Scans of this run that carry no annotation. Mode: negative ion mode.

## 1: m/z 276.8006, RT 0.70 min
    126.9053 = 999
    276.8001 = 494

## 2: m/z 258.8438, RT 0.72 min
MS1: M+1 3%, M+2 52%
    258.8461 = 999

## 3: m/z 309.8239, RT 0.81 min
    126.9055 = 999

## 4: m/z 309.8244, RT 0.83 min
    126.9057 = 999

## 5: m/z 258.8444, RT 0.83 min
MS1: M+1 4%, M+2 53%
    120.9109 = 999

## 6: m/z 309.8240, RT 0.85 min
    126.9047 = 999

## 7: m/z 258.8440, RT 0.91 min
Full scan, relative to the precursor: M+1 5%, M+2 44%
    118.9144 = 999
    258.8447 = 803

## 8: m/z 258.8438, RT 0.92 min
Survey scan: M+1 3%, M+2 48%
    118.9145 = 711
    258.8435 = 999

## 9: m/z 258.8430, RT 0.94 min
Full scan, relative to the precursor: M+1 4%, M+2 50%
    118.9142 = 406
    258.8434 = 999

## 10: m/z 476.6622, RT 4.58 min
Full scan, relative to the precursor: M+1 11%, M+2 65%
    394.8483 = 999

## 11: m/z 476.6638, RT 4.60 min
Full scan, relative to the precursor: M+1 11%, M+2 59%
    126.9057 = 999
    397.1711 = 812

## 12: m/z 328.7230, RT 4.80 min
    160.8435 = 999

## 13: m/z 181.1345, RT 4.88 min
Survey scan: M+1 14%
    100.9256 = 999

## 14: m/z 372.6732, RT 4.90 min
    162.8401 = 999

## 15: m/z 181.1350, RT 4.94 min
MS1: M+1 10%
    180.8413 = 999

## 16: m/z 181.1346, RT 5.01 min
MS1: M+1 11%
    101.9206 = 999

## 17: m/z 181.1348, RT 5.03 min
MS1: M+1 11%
    180.8416 = 999

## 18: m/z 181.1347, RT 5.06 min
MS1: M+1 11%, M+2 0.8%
    180.8429 = 999

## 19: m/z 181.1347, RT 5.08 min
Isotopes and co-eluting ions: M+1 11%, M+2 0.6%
    180.8428 = 999

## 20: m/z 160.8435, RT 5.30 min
    145.0703 = 999

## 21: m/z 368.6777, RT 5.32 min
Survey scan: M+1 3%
    126.9051 = 89
    158.8441 = 999
    160.8440 = 511

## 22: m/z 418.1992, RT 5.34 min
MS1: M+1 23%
    126.9047 = 912
    418.1971 = 999

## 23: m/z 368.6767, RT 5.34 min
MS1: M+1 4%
    126.9061 = 165
    158.8454 = 999
    159.2713 = 98
    160.8430 = 439

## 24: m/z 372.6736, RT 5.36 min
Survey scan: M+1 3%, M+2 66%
    158.8457 = 349
    160.8431 = 999
    162.8416 = 628
    250.7535 = 53

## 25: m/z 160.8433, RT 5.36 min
    160.8416 = 999

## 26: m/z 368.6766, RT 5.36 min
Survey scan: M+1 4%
    158.8445 = 999
    160.8432 = 322

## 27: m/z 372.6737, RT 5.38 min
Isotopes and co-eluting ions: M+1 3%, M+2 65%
    126.9016 = 42
    158.8456 = 117
    160.8428 = 999
    162.8416 = 713

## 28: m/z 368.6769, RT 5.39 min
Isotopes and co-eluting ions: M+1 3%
    126.9058 = 150
    158.8456 = 999
    160.8432 = 422
    254.7529 = 130

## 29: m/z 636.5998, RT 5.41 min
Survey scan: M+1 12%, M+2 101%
    126.9052 = 999
    240.9141 = 361
    320.8243 = 416
    402.7666 = 546
    460.8711 = 361
    470.6546 = 361

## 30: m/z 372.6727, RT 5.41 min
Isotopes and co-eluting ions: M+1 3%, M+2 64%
    125.8894 = 49
    158.8439 = 257
    160.8437 = 999
    162.8405 = 404
    252.7505 = 41

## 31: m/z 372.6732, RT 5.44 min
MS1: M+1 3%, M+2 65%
    158.8458 = 209
    160.8430 = 999
    162.8406 = 306
    238.7535 = 55
    240.7531 = 46
    250.7531 = 29

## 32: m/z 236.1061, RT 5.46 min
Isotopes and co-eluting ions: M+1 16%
    108.4134 = 677
    218.0952 = 999

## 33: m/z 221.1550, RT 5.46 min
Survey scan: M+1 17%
    220.1478 = 999
    221.1579 = 946

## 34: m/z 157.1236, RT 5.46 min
    156.9236 = 999

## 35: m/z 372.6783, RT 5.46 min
    115.9888 = 44
    158.8445 = 226
    160.8429 = 999
    162.8405 = 182
    252.7529 = 31

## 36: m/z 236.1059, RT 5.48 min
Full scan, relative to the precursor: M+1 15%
    192.1153 = 999
    216.8593 = 660

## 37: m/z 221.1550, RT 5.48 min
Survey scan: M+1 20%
    220.1456 = 768
    221.1537 = 999

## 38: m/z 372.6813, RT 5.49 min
    158.8395 = 59
    158.8474 = 125
    160.8436 = 999
    162.8403 = 155

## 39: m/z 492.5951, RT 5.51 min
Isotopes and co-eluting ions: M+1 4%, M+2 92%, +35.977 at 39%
    126.9032 = 999
    195.0280 = 450
    218.8280 = 519
    385.0963 = 390

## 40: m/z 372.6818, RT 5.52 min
    158.8462 = 310
    160.8431 = 999
    162.8404 = 455
    240.7488 = 58

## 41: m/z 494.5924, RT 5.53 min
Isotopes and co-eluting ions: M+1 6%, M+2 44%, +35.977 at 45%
    126.9032 = 999

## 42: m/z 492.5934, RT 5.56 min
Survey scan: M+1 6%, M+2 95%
    126.9049 = 999

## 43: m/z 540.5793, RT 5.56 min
    126.9030 = 999

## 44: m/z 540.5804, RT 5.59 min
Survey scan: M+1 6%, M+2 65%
    126.9052 = 999

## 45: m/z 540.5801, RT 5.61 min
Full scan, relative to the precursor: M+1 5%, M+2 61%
    126.9044 = 999

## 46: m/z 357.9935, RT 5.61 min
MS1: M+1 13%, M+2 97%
    205.0392 = 699
    248.0564 = 663
    252.9321 = 999
    254.9373 = 363
    264.0610 = 336
    267.9675 = 509

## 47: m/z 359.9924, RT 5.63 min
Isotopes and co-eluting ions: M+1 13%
    206.0084 = 717
    248.0567 = 646
    254.9347 = 999
    269.9614 = 952

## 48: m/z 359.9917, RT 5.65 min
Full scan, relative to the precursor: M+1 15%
    206.0043 = 676
    249.0301 = 999
    254.9357 = 707
    269.9581 = 569

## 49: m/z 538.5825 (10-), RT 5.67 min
    126.9053 = 993
    254.7486 = 905
    334.8572 = 388
    458.6493 = 223
    460.6550 = 270
    536.5653 = 282
    538.5812 = 999
    540.5809 = 781
    1204.4106 = 476
    1350.1665 = 294
    1399.8568 = 241

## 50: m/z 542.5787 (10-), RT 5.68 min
    116.9305 = 91
    126.9044 = 999
    336.8516 = 211
    338.8542 = 156
    378.7282 = 62
    380.7486 = 75
    540.5527 = 67
    540.5821 = 204
    542.5815 = 167
    544.5790 = 64
    1284.5586 = 55
    1310.3500 = 52

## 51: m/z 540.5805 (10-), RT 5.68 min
    126.9056 = 999
    336.8562 = 129
    338.8538 = 137
    378.8410 = 123
    456.6529 = 123
    460.6512 = 145
    478.4576 = 120
    538.5808 = 249
    538.6794 = 148
    540.5800 = 473

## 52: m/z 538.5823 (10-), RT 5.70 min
    126.9049 = 999
    202.1479 = 264
    254.7488 = 574
    334.8584 = 695
    336.8527 = 419
    374.7355 = 327
    376.7369 = 218
    378.8262 = 276
    458.6584 = 247
    536.5728 = 620
    540.5807 = 896
    1153.2997 = 230

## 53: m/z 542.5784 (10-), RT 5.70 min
    126.9052 = 999
    334.7544 = 187
    334.8565 = 126
    336.8498 = 460
    337.8593 = 147
    338.8489 = 382
    382.7468 = 162
    460.6443 = 111
    540.5812 = 385
    542.5794 = 304
    903.1663 = 111
    1308.9865 = 117

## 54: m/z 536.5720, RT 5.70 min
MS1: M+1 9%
    126.9063 = 194
    252.7508 = 980
    254.7493 = 999
    298.8170 = 78

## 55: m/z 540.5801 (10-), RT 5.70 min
    126.9043 = 999
    334.8572 = 231
    336.8536 = 710
    338.8474 = 260
    378.7521 = 180
    380.7465 = 157
    382.7429 = 151
    458.6579 = 241
    538.5827 = 257
    540.5811 = 652
    542.5779 = 665
    1332.1799 = 164
    1364.7653 = 154
    1426.8756 = 161

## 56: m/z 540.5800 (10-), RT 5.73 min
    126.9048 = 999
    336.8528 = 159
    380.7358 = 91
    380.7475 = 159
    456.6579 = 101
    458.6544 = 130
    460.6544 = 284
    462.6474 = 101
    538.5853 = 413
    540.5813 = 519
    542.5781 = 474
    1122.7115 = 86
    1317.0924 = 88
    1333.8494 = 121

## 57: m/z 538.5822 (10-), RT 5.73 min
    126.9038 = 411
    254.7490 = 937
    334.7374 = 168
    334.8529 = 207
    336.8521 = 296
    374.7357 = 233
    378.7300 = 161
    378.7483 = 414
    381.7382 = 151
    458.6586 = 424
    460.6427 = 164
    536.5728 = 312
    538.5822 = 772
    540.5825 = 999

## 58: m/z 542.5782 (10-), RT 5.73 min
    126.9047 = 707
    334.7589 = 96
    338.8463 = 101
    338.8559 = 113
    380.7476 = 137
    382.7402 = 201
    458.6519 = 133
    460.6545 = 376
    462.6494 = 123
    540.5815 = 999
    542.5790 = 680
    544.5775 = 96
    1076.3234 = 113
    1367.6838 = 98

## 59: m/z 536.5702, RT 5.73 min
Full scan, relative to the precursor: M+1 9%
    126.9056 = 176
    252.7509 = 513
    254.7489 = 999
    282.8061 = 42
    334.8483 = 45
    372.7385 = 103

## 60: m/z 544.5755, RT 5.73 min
    126.9042 = 999

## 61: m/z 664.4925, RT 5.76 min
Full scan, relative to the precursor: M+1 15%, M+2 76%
    126.9041 = 999
    422.7292 = 862
    424.7347 = 694
    426.7329 = 305

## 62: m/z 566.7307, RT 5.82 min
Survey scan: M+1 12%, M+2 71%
    126.9058 = 999

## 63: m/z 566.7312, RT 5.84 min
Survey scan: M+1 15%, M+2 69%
    126.9053 = 999
    172.8415 = 165

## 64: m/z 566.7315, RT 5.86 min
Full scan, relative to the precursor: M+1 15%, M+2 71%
    126.9050 = 999

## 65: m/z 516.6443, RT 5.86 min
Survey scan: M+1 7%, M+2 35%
    126.9046 = 999
    307.8131 = 66

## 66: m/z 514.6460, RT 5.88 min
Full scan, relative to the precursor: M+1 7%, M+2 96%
    126.9049 = 999

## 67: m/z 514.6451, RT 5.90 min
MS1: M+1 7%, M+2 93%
    126.9050 = 999

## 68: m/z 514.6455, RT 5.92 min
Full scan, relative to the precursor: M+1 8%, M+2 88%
    126.9053 = 999
    263.8221 = 29
    514.6495 = 27

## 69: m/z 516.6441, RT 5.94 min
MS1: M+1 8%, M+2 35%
    126.9051 = 999
    320.1615 = 32
    343.8200 = 51

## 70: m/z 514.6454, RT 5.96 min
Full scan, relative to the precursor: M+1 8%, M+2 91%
    126.9055 = 999
    264.8335 = 82
    319.1824 = 37
    343.8161 = 42

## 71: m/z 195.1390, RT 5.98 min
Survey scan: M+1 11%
    138.0686 = 999

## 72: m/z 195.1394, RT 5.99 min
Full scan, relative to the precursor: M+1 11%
    195.1420 = 999

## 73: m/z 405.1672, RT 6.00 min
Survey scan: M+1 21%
    162.0558 = 115
    193.0751 = 308
    194.0796 = 143
    281.0926 = 146
    329.1440 = 146
    329.1552 = 202
    341.1132 = 386
    343.1245 = 174
    373.1426 = 999
    374.1456 = 302

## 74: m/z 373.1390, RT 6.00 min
    126.9049 = 132
    158.8446 = 246
    160.8436 = 999
    162.8420 = 843

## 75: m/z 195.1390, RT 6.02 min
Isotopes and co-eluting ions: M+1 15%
    176.8965 = 999
    195.1377 = 735

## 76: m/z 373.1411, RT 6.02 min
    126.9040 = 139
    158.8451 = 330
    160.8429 = 999
    162.8410 = 327
    373.1385 = 114

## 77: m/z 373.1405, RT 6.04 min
    126.9058 = 114
    158.8438 = 225
    160.8437 = 999
    162.8386 = 182

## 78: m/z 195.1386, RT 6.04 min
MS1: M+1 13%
    195.1395 = 999

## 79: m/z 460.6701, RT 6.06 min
    124.5919 = 999

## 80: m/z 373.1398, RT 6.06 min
    126.9035 = 117
    160.8422 = 999
    162.8419 = 252
    250.7557 = 122

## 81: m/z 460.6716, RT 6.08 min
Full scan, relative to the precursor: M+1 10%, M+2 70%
    126.9039 = 999

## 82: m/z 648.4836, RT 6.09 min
    126.9054 = 999
    250.7527 = 653
    252.7525 = 538
    291.0180 = 209
    314.8136 = 296
    316.8148 = 384
    394.7265 = 318
    396.7179 = 395

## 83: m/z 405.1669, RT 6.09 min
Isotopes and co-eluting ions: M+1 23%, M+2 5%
    152.0728 = 323
    162.0540 = 112
    182.8253 = 87
    193.0748 = 206
    194.0830 = 117
    221.0671 = 95
    330.1589 = 116
    341.0977 = 84
    341.1124 = 606
    342.1191 = 209
    343.1284 = 105
    358.1161 = 79
    373.1400 = 999
    374.1414 = 409

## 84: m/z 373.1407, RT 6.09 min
    126.9057 = 138
    160.8430 = 999
    162.8405 = 327
    252.7428 = 143

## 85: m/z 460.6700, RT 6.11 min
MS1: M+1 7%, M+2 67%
    126.9037 = 999
    313.0820 = 808

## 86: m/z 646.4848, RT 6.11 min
    126.9055 = 999
    250.7515 = 287
    252.7485 = 476
    314.8162 = 625
    316.8140 = 630
    392.7279 = 359
    394.7216 = 456
    520.6523 = 277

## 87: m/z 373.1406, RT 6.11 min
    126.9058 = 248
    160.8423 = 999
    162.8405 = 522

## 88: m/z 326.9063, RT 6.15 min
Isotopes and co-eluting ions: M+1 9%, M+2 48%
    310.9730 = 999

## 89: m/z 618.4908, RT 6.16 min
    126.9054 = 999
    228.8309 = 296
    378.7313 = 172

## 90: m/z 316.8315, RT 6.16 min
    126.9044 = 999
    255.2327 = 937

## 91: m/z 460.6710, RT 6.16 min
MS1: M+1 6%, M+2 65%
    126.9056 = 999

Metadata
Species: Asparagopsis taxiformis
MS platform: Bruker timsTOF
Sample: material: gametophyte thalli; time: Spring; sampling year: 2023; month: 4; sample source: sample; fractiontype: F'
Dataset: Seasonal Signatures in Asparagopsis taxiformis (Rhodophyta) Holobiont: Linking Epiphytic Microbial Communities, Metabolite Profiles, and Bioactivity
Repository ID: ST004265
